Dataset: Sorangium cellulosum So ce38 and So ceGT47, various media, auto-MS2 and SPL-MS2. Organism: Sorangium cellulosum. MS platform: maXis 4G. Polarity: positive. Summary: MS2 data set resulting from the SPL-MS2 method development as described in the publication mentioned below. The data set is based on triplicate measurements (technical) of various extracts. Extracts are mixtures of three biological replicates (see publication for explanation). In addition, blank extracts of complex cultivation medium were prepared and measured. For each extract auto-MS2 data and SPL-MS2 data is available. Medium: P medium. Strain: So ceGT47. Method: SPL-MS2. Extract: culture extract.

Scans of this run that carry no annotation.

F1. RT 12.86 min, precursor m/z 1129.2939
165.1279  2.9
250.1249  10.7
368.2030  2.8
410.2156  2.6
428.2262  3.6
474.2329  8.7
504.2766  3.4
556.3245  2.3
574.3340  4.1
592.3430  14.2
593.3493  2.6
610.3535  63.2
611.3571  22.1
612.3546  7.1
628.3647  100.0
629.3682  30.7
630.3629  6.3
631.3741  2.3

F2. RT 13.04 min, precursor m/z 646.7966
262.1236  6.1
264.1413  100.0
265.1452  22.2
282.1505  8.9
292.1354  24.1
368.2039  19.1
386.2136  11.9
410.2112  7.4
438.2072  8.6
456.2176  11.4
474.2277  20.3
574.3343  8.4
592.3444  27.2
593.3481  12.0
610.3534  49.8
611.3567  23.1
628.3642  43.4
629.3696  22.7

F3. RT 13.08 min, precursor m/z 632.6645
222.0947  13.7
250.1257  100.0
251.1295  20.5
278.1200  20.5
354.1855  9.8
382.1805  8.2
396.2010  15.0
442.2034  12.3
454.2415  8.3
460.2143  17.1
542.3058  9.0
561.3190  10.5
578.3260  11.3
579.3287  9.9
596.3368  19.7
597.3428  9.4
614.3456  16.6
615.3461  12.7

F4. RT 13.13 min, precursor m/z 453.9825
155.0107  2.5
282.2788  100.0
283.2822  15.0
284.2845  3.4
299.2577  18.9
300.2586  8.3

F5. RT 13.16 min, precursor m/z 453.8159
155.0102  4.2
207.2090  7.7
282.2788  100.0
283.2818  40.0
299.2578  59.3
300.2609  8.6
311.2588  3.9
313.2697  6.2
356.1881  4.7

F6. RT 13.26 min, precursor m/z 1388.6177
193.1584  25.5
287.1629  15.0
315.1943  14.1
325.1786  16.9
343.1888  26.1
361.1994  23.1
421.2713  28.5
439.2826  100.0
440.2866  31.5
457.2930  74.4
458.2978  36.8
877.5587  15.7
895.5709  25.7
896.5732  21.8
913.5836  64.3
914.5851  28.9
929.5773  14.0
931.5908  27.8

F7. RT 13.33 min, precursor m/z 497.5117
233.2269  2.9
247.0566  4.5
325.2730  100.0
326.2755  28.1
327.2794  8.2
339.1926  4.0
383.1812  3.5
401.1911  21.9
402.1953  10.1
403.2022  3.9
435.2841  4.1
462.2966  5.8
480.3072  16.3
481.3122  3.5

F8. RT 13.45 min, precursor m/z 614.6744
250.1259  72.1
251.1280  15.7
266.1197  9.3
268.1361  13.2
269.1379  7.7
278.1194  18.2
320.2551  100.0
321.2590  16.5
372.1964  6.4
442.2028  21.1
460.2130  42.5
461.2149  8.0
560.3165  6.1
578.3280  7.9
579.3334  8.9
596.3376  54.1
597.3425  21.3
598.3430  8.9

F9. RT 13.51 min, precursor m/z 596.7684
250.1263  98.7
251.1283  29.6
268.1370  28.1
278.1211  29.2
279.1253  10.6
296.1304  14.7
298.2729  11.3
414.2057  10.8
430.2032  18.4
442.2024  43.5
460.2133  100.0
461.2157  27.3
462.2180  18.0
560.3168  20.9
561.3239  14.0
562.3262  10.4
578.3297  43.6
579.3320  22.9

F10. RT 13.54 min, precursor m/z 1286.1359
596.3381  6.9
597.3417  3.2
614.3458  9.9
615.3516  2.7
616.3466  3.9
651.3331  4.8
651.8375  8.7
652.3331  5.0
652.8323  2.2
654.3408  100.0
655.3445  35.8
656.3410  15.5
657.3431  5.3
688.2827  2.3
967.0229  3.0
967.5094  3.5
968.0101  3.4
968.5106  2.4

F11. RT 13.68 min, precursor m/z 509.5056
155.0115  1.7
173.0202  2.9
229.0445  4.1
245.2288  4.3
247.0587  4.6
251.2362  1.6
263.2387  6.5
319.2625  2.8
325.2727  11.9
326.2749  2.7
337.2730  100.0
338.2765  24.8
339.2798  4.5

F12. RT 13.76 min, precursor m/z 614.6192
222.0954  9.2
250.1262  100.0
251.1297  14.9
268.1366  10.2
278.1191  27.3
372.1992  8.2
408.1984  11.0
426.2065  44.6
444.2196  31.5
460.2119  20.0
462.2286  28.1
544.3228  8.9
562.3307  12.0
580.3419  9.1
596.3395  22.9
597.3403  10.1
598.3521  13.4
599.3583  8.0

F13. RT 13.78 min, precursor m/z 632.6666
250.1252  100.0
251.1307  21.6
252.1250  8.9
266.1198  9.9
267.1288  11.1
268.1361  17.9
278.1218  23.3
442.2027  29.0
443.2102  11.9
460.2122  43.7
461.2198  10.7
578.3276  17.4
596.3373  59.0
597.3417  26.4
598.3434  9.9
614.3469  35.4
615.3513  21.1
616.3552  8.6

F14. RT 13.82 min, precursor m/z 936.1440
195.1737  69.8
247.1331  20.4
261.2216  35.3
275.2361  20.3
287.1643  19.6
305.1743  20.4
423.2885  25.1
441.2976  70.7
442.3021  23.2
443.3126  22.7
459.3099  78.5
460.3146  23.4
881.5910  25.8
882.5923  24.6
899.6009  42.9
900.6036  31.1
917.6116  100.0
918.6169  61.6

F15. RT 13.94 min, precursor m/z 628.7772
250.1255  100.0
251.1282  15.3
252.1238  5.3
268.1359  25.4
269.1382  9.1
278.1201  16.6
372.1964  5.4
386.2168  5.6
456.2186  28.3
457.2226  9.2
474.2292  36.0
475.2330  16.1
574.3248  4.7
592.3425  10.1
593.3434  6.7
610.3539  86.1
611.3584  29.0
612.3557  10.7

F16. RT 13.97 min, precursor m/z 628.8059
250.1254  100.0
251.1284  17.8
252.1215  6.4
268.1357  26.0
278.1192  17.2
386.2126  5.2
387.2160  5.2
428.2201  6.4
456.2191  22.1
457.2248  8.2
473.2880  6.7
474.2296  45.0
475.2316  14.7
592.3439  12.1
593.3453  8.4
610.3540  89.4
611.3564  34.6
612.3552  11.3

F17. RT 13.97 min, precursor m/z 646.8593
250.1257  100.0
251.1289  17.1
264.1404  13.6
266.1202  7.0
268.1355  24.0
278.1199  12.5
296.1307  6.2
456.2190  24.2
457.2214  8.5
474.2290  52.7
475.2322  20.0
592.3422  18.8
593.3472  8.1
610.3541  64.6
611.3575  40.6
612.3592  8.8
628.3650  36.9
629.3670  21.0

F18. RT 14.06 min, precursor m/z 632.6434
250.1254  100.0
251.1282  17.5
266.1195  18.9
267.1262  9.8
268.1370  11.5
278.1201  30.1
296.1318  13.0
354.1878  15.3
372.1974  19.9
412.1935  10.3
430.2016  15.9
442.2039  14.3
460.2137  12.4
560.3168  16.3
578.3272  45.9
579.3306  20.7
596.3385  66.5
597.3411  29.1

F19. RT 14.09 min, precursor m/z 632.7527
250.1261  100.0
251.1291  15.1
266.1209  17.9
268.1359  12.6
278.1202  28.5
296.1313  8.6
354.1877  17.3
372.1979  20.4
400.1926  10.6
402.2082  8.6
430.2034  12.9
442.2036  10.7
460.2150  17.2
560.3176  16.0
578.3289  49.1
579.3317  20.5
596.3398  67.5
597.3427  31.6

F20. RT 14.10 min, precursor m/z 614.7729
250.1250  100.0
251.1306  13.2
266.1206  20.5
268.1355  15.6
278.1199  34.8
354.1880  21.9
372.1978  20.7
400.1956  11.5
430.2019  11.3
442.2034  12.8
460.2144  20.3
560.3168  21.2
561.3198  13.3
578.3284  59.0
579.3301  32.1
596.3391  97.0
597.3414  35.8
598.3412  17.3

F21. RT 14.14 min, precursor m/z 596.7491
250.1260  100.0
251.1324  25.3
268.1369  26.2
372.1967  25.3
442.2021  28.3
497.2866  28.7
578.3253  39.5
585.2965  23.2

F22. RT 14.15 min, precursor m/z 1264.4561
250.1245  4.4
251.1317  1.6
278.1201  2.0
372.1974  1.5
542.3066  1.7
560.3186  3.2
561.3234  1.6
578.3275  11.1
579.3326  4.2
580.3351  2.1
596.3397  100.0
597.3426  39.1
598.3413  13.5
599.3455  2.4
614.3499  57.6
615.3517  25.5
616.3520  6.0
632.3608  3.7

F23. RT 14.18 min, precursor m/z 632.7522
250.1257  100.0
251.1282  13.5
266.1205  17.9
268.1362  19.7
278.1203  34.9
296.1303  14.4
354.1876  22.5
372.1981  21.9
400.1926  12.5
430.2039  18.2
442.2026  18.0
460.2133  20.9
560.3165  16.9
578.3286  61.1
579.3309  28.7
596.3391  75.5
597.3421  29.0
598.3411  14.1

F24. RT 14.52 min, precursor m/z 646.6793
250.1254  97.0
251.1276  20.8
266.1212  22.3
268.1360  18.7
278.1207  28.1
368.2029  20.2
384.1984  19.6
386.2123  25.2
396.2003  19.1
414.2071  17.0
416.2234  18.6
474.2283  17.5
574.3308  27.6
592.3443  80.5
593.3488  38.7
610.3546  100.0
611.3583  54.1
612.3544  13.6

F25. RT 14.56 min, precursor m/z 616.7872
250.1257  90.7
251.1285  14.3
266.1194  10.3
268.1360  23.1
278.1204  15.7
296.1306  8.9
372.1977  8.4
426.2086  36.6
427.2116  11.3
444.2194  100.0
445.2226  25.7
446.2208  8.9
562.3331  11.0
580.3442  16.3
581.3468  7.0
598.3543  64.9
599.3577  31.8
600.3560  8.6

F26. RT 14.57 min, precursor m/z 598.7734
165.1273  5.7
250.1258  77.6
251.1271  16.2
266.1217  8.2
268.1360  16.6
269.1384  5.7
278.1214  12.1
279.1282  6.0
348.1582  5.6
426.2079  27.3
427.2086  9.7
444.2179  100.0
445.2230  31.9
446.2171  11.8
544.3199  6.1
562.3315  11.7
580.3419  29.8
581.3454  9.1

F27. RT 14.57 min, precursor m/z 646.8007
250.1257  100.0
251.1280  13.1
266.1199  24.1
267.1259  10.8
268.1349  15.3
278.1201  21.8
368.2032  15.8
384.1984  17.4
386.2144  25.3
414.2081  21.3
416.2235  13.3
456.2189  15.8
474.2291  17.4
574.3319  19.3
592.3434  69.6
593.3460  27.4
610.3556  84.9
611.3581  33.9

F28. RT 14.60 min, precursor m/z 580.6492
173.1353  47.4
250.1233  100.0
372.1989  71.0
444.2140  57.0
462.2284  65.8

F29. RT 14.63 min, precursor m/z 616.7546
250.1260  84.7
251.1288  12.3
266.1208  12.1
268.1360  27.0
278.1202  17.6
296.1306  8.4
372.1984  8.8
408.1979  7.4
426.2086  37.7
427.2115  11.3
444.2199  100.0
445.2227  27.1
562.3336  10.9
580.3447  22.1
581.3465  9.8
598.3557  71.5
599.3579  31.5
600.3573  8.1

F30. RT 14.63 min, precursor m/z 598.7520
165.1286  7.2
250.1261  77.8
251.1292  16.8
266.1207  14.3
268.1361  23.6
278.1200  24.6
296.1299  6.4
372.1980  13.3
398.2125  7.9
408.1985  7.6
426.2077  32.1
427.2078  12.4
444.2188  100.0
445.2222  24.5
446.2233  8.1
562.3317  16.7
580.3428  43.8
581.3451  18.7

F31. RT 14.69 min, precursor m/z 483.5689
275.1240  6.0
289.1411  4.1
313.2725  33.4
314.2757  5.6
325.2143  5.8
387.2129  100.0
388.2161  20.0
389.2188  3.7
421.3010  4.5
422.3147  3.2

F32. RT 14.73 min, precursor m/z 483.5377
215.1445  2.9
275.1241  3.5
289.1389  2.8
313.2725  25.9
314.2759  3.8
325.2133  6.8
387.2133  100.0
388.2166  21.9
389.2191  5.1
421.3094  5.3
422.3047  3.6

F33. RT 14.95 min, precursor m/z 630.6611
250.1255  70.1
251.1287  10.1
266.1208  14.7
268.1366  22.5
269.1376  9.7
278.1212  12.1
386.2136  11.2
440.2243  34.9
441.2263  13.3
458.2341  83.9
459.2366  26.1
460.2357  8.3
576.3483  12.5
594.3578  18.6
595.3616  11.6
612.3707  100.0
613.3746  45.3
614.3765  13.6

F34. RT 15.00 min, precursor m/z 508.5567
173.0224  3.4
290.2631  3.3
293.2790  3.0
336.3254  11.5
337.3267  3.0
360.2508  2.7
367.3196  100.0
368.3223  28.6
369.3264  6.9
391.7352  2.7
447.2857  2.6

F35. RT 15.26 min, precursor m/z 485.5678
210.0919  10.1
232.9261  9.9
389.2227  7.7
405.3101  9.3
423.3216  41.0
424.3236  15.8
445.3312  15.6
446.3367  9.0
463.3410  100.0
464.3427  17.9
467.3091  13.2

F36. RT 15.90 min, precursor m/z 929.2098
359.2406  7.5
360.2440  8.2
552.3297  10.4
553.3281  8.2
568.3254  10.1
570.3375  12.2
582.3404  24.6
583.3446  7.5
586.3360  8.7
612.3469  8.9
688.5280  9.8
729.5480  7.8
814.4819  7.7
892.5719  22.8
893.5706  8.8
910.5806  100.0
911.5869  59.8
912.5874  19.3

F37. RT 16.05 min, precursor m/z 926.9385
214.0719  20.0
285.1490  20.0
470.2913  26.2
471.3025  15.7
522.3245  15.2
533.2534  15.7
596.3538  15.2
610.3375  21.0
611.3288  22.1
628.3460  100.0
629.3493  16.9
729.5447  15.0
830.4852  22.4
890.5560  19.1
908.5692  51.0
909.5742  44.1
910.5778  22.4
911.5795  15.7

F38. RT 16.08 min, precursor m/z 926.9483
197.1292  20.3
233.1206  20.6
234.1157  23.7
245.1164  19.1
343.1907  22.1
439.2790  18.8
470.2867  23.4
610.3334  44.0
611.3386  25.2
628.3475  87.0
629.3457  44.9
811.8890  18.5
812.4761  23.7
830.4835  31.7
890.5518  27.4
908.5630  100.0
909.5691  51.7
910.5747  21.5

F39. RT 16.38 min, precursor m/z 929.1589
534.3204  10.8
552.3277  13.8
568.3262  18.8
570.3411  20.9
571.3426  11.6
586.3371  19.9
587.3372  8.8
612.3431  9.3
660.5249  10.0
786.4956  11.8
814.4852  14.7
815.4929  11.7
832.4940  8.2
892.5706  25.6
893.5741  9.8
910.5809  100.0
911.5851  77.5
912.5853  22.3

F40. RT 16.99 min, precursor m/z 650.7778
225.2199  1.7
267.2663  1.9
268.2618  10.8
283.2613  2.4
309.2787  3.2
353.7208  2.0
383.2542  3.9
384.2518  2.5
408.2852  2.0
498.2138  2.1
509.4915  100.0
510.4320  1.9
510.4953  41.8
511.4958  5.0
512.5038  2.1
605.4863  2.0
636.5272  3.0
648.6178  1.8

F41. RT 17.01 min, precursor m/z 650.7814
211.2416  2.8
268.2625  9.2
269.2620  1.9
283.2614  2.1
299.2549  1.8
309.2793  2.4
383.2563  3.7
426.2951  2.5
509.4917  100.0
510.4948  45.8
511.4984  7.5
512.4937  2.2
647.6024  3.0
648.6050  1.9

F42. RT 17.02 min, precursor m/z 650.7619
211.2411  2.5
226.2262  2.2
268.2632  8.4
269.2687  2.9
283.2613  2.5
299.2613  2.5
309.2782  4.7
359.7269  2.0
383.2573  5.1
495.4691  1.6
509.4915  100.0
510.4939  40.6
511.4970  10.4
512.4988  1.9
647.6049  3.1

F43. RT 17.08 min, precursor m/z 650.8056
202.8684  1.8
207.2115  2.3
211.2413  2.4
225.2234  2.0
267.2680  3.1
268.2628  11.1
283.2625  2.1
285.2773  1.5
383.2534  3.4
408.2870  1.6
426.2954  2.7
509.4915  100.0
509.6917  1.7
510.4941  31.5
511.4996  9.0
512.5015  3.2

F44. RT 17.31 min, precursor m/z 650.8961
155.1810  1.7
211.2391  1.5
225.2203  1.4
267.2669  1.8
268.2626  8.6
269.2662  2.6
271.2623  2.7
272.1838  1.2
272.2704  1.2
283.2616  1.6
383.2552  3.8
383.3222  1.1
426.2977  1.5
438.3444  1.3
509.4916  100.0
510.4944  41.9
511.4970  11.4
512.4999  1.3

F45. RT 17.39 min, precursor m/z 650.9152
211.2421  1.4
225.2216  1.5
267.2672  1.9
268.2625  9.3
269.2664  2.9
283.2616  1.5
285.2807  1.6
299.2567  2.2
383.2546  3.7
384.2526  1.4
387.2744  2.6
426.2936  2.8
509.4914  100.0
510.4952  40.3
511.4971  12.2
566.4326  1.3
566.9332  1.6
567.4329  2.0

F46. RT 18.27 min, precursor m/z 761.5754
221.1955  8.2
300.2661  8.2
318.2767  9.4
552.5111  24.5
553.5201  8.4
570.5224  94.1
571.5224  37.0
572.5267  11.5
588.5339  100.0
589.5361  45.8
590.5352  13.0
620.5239  18.3
621.5238  8.4
650.5172  15.3
660.5348  19.6
661.5377  10.8
713.5528  17.9
729.5519  11.3

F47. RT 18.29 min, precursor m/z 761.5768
318.2798  15.3
552.5111  25.7
553.5211  9.1
570.5239  73.0
571.5255  19.0
572.5269  8.9
588.5336  100.0
589.5381  38.8
590.5376  10.7
602.5100  10.1
618.5396  8.1
620.5230  8.5
650.5088  16.8
651.5161  8.9
660.5319  8.7
713.5472  12.2
714.5551  7.6
761.5847  8.4

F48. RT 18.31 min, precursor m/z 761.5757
318.2766  9.0
552.5128  17.5
553.5161  6.2
554.5192  5.9
570.5239  87.8
571.5253  39.8
572.5285  10.9
584.5389  6.3
588.5320  100.0
589.5357  32.3
602.5095  11.2
602.5450  8.5
620.5207  10.5
622.5202  10.9
650.5087  10.9
713.5551  6.6
715.5785  6.4
729.5569  6.4

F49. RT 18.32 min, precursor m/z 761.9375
318.2778  16.0
319.2802  7.7
552.5118  17.7
553.5151  10.4
570.5220  87.8
571.5256  38.9
572.5301  9.7
586.5174  8.0
588.5338  100.0
589.5366  38.9
590.5419  8.5
602.5457  7.1
620.5244  7.5
621.5233  9.4
622.5134  7.1
650.5119  10.7
668.5088  7.9
714.5617  7.9

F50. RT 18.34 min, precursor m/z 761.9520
300.2664  7.9
318.2781  12.7
552.5121  11.1
570.4894  11.3
570.5222  83.4
571.5239  33.1
587.5252  7.8
588.5320  100.0
589.5360  38.1
602.5131  9.5
602.5430  7.2
620.5222  15.8
622.5145  10.7
623.5145  8.4
650.5076  11.2
660.5300  12.5
711.5386  8.6
713.5509  7.9

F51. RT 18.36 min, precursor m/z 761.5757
318.2789  10.7
552.4731  11.5
552.5120  14.8
553.5143  9.9
570.5233  83.4
571.5259  29.9
572.5248  12.2
586.5174  14.5
588.4968  31.8
588.5337  100.0
589.5014  14.9
589.5353  38.2
590.5381  11.9
620.5216  10.1
622.5174  9.6
650.5088  15.9
660.5251  13.3
711.5354  11.1

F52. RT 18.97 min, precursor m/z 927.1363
187.1490  17.9
360.2158  18.5
438.2972  29.4
456.3097  100.0
457.3132  28.3
458.3207  19.3
474.3187  16.9
694.3922  18.8
732.4042  25.7
734.3901  19.9
775.4513  17.5
802.4861  31.4
812.4653  21.6
830.4788  64.8
831.4885  28.3
898.5844  26.8
908.5635  32.2
909.5663  37.1

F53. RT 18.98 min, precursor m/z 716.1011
263.2365  23.4
294.2763  11.2
302.2826  22.3
304.2985  36.3
337.2744  12.0
348.3251  30.4
456.3116  18.1
554.5264  21.4
555.5311  19.7
556.5406  40.1
557.5451  26.6
572.5388  59.2
573.5411  42.2
574.5527  100.0
575.5031  40.0
575.5565  30.2
576.5034  32.3
576.5565  12.0

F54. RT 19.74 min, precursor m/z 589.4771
270.2793  9.4
285.2594  14.1
302.2823  9.5
303.2655  6.2
306.2789  6.6
320.2946  19.1
337.3173  5.4
377.3189  6.7
572.5304  5.9
573.5377  12.8
574.5349  5.6
587.4637  9.1
589.4783  100.0

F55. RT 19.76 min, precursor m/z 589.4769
270.2784  8.7
285.2570  3.2
302.2834  7.8
303.2842  3.4
320.2930  5.7
377.3218  2.9
561.5311  3.2
562.5341  3.2
572.5421  3.4
573.5357  5.8
575.4197  3.7
587.4624  4.1
589.4779  100.0

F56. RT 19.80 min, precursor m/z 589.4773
270.2820  8.1
285.2573  7.1
302.2841  8.7
320.2917  4.4
328.1898  4.5
549.4940  4.4
572.5378  3.8
587.4684  14.7
589.4777  100.0

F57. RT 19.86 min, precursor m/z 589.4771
270.2764  7.4
285.2589  6.4
302.2811  6.3
304.2988  6.4
320.2958  13.8
321.2994  5.8
348.9440  5.3
573.5364  6.5
574.5508  5.3
587.4632  26.1
589.4772  100.0

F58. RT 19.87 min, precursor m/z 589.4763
270.2799  4.2
302.2823  7.1
303.2881  3.4
305.3044  4.2
320.2949  3.5
377.3191  3.6
587.4613  11.6
589.4775  100.0

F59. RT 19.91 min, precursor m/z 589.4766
285.2574  3.5
320.2925  3.0
321.2956  4.2
361.1612  4.9
586.5381  3.0
587.4634  8.8
589.4782  100.0

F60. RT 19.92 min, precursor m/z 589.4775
304.3005  5.8
377.3175  5.4
587.4620  11.6
589.4794  100.0

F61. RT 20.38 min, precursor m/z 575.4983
304.3029  10.6
305.3040  4.8
306.2814  7.6
308.2952  6.5
323.3031  4.7
325.3213  5.8
377.3191  4.8
530.4278  4.3
561.5335  9.6
573.4747  5.3
573.5263  4.2
575.4995  100.0

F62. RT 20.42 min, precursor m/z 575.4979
304.3053  5.0
322.3092  3.8
339.3369  4.5
377.3159  4.1
529.4188  5.5
530.4266  5.3
575.4990  100.0

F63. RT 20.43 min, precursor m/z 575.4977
304.2993  5.2
308.2917  3.4
325.3194  3.8
529.4251  7.9
530.4195  4.4
552.5071  2.9
573.4840  4.4
575.4991  100.0

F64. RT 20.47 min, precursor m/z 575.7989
529.4216  100.0
530.4258  28.1
552.4990  28.1
573.4819  53.9

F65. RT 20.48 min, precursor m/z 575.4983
304.2996  4.5
325.3212  3.3
452.2674  4.5
529.4202  12.2
530.4246  4.2
552.4932  6.2
559.5063  5.7
573.4805  4.7
575.4995  100.0
